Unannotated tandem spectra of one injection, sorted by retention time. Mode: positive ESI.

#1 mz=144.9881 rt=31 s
mzs = [61.0116,62.0194,63.9985,72.9380,79.0220,90.9481,100.0761,114.9865,116.9094,123.9917,134.9199];
intensities = [0.07,0.97,0.04,0.03,0.81,0.06,0.07,0.16,0.07,1.00,0.40];

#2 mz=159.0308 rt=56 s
mzs = [55.9352,63.9984,65.9944,79.0218,81.0176,116.0054,117.0031,118.0017,125.0106,128.9505];
intensities = [0.03,0.03,0.02,1.00,0.97,0.24,0.04,0.03,0.06,0.02];

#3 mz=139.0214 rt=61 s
mzs = [56.9657,76.9987,79.0219,86.0042,95.0093,107.0003,108.9953,116.0055,121.0399,125.0106];
intensities = [0.05,0.03,0.09,0.19,0.13,0.13,0.02,1.00,0.02,0.18];

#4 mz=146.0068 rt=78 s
mzs = [62.0191,79.0219,86.0041,95.0093,97.9946,106.9999,116.0054,122.9935,125.0105];
intensities = [0.04,0.06,0.09,0.08,0.03,0.06,1.00,0.05,0.27];

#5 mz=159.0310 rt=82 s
mzs = [55.9353,63.9986,65.9943,72.9379,79.0219,81.0177,86.0041,90.9483,95.0094,107.0002,116.0055,117.0026,125.0106,125.9611,128.9508,135.9452,146.9612,153.9558];
intensities = [0.14,0.03,0.03,0.03,1.00,0.95,0.04,0.03,0.03,0.10,0.98,0.03,0.18,0.03,0.10,0.05,0.11,0.06];

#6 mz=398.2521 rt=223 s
mzs = [57.0705,81.0698,93.0699,105.0697,109.0650,127.9760,131.0851,145.0999,147.1162,276.0778,383.1788,383.2184,398.2512];
intensities = [0.09,0.08,0.10,0.07,0.07,0.05,0.05,0.06,0.07,0.05,0.12,0.11,1.00];

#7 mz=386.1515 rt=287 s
mzs = [91.0551,93.8733,121.8991,152.0615,159.8333,167.0690,179.0337,193.0763,247.0509,341.0935,383.1435,383.1942,383.2381];
intensities = [0.03,0.03,0.03,0.06,0.04,0.04,0.05,0.04,0.16,1.00,0.04,0.12,0.13];

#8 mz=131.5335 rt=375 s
mzs = [78.9992,85.0767,88.0047,97.0099,100.0145,100.0760,106.0151,111.0203,115.9642,116.9720];
intensities = [0.03,0.02,0.85,1.00,0.03,0.04,0.11,0.07,0.19,0.06];

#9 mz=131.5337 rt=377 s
mzs = [78.9994,85.0767,88.0049,97.0101,100.0148,100.0763,106.0152,111.0206,115.9644,116.9724];
intensities = [0.03,0.03,0.86,1.00,0.02,0.04,0.09,0.06,0.21,0.06];

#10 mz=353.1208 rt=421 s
mzs = [55.0551,57.0708,59.9912,72.0814,88.0221,89.0423,90.9773,100.0756,116.0532,128.1437,131.1304,148.0247,159.1607,172.1156,204.0876];
intensities = [0.04,0.37,0.18,0.03,0.23,0.07,0.04,0.03,1.00,0.02,0.02,0.10,0.02,0.96,0.36];

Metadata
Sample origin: Mallotus paniculatus
MS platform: Q Exactive
Extract: ethyl acetate (100%)
Material: leaves
Method: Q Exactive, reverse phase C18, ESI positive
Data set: sdiv ecometabolomics toydataset
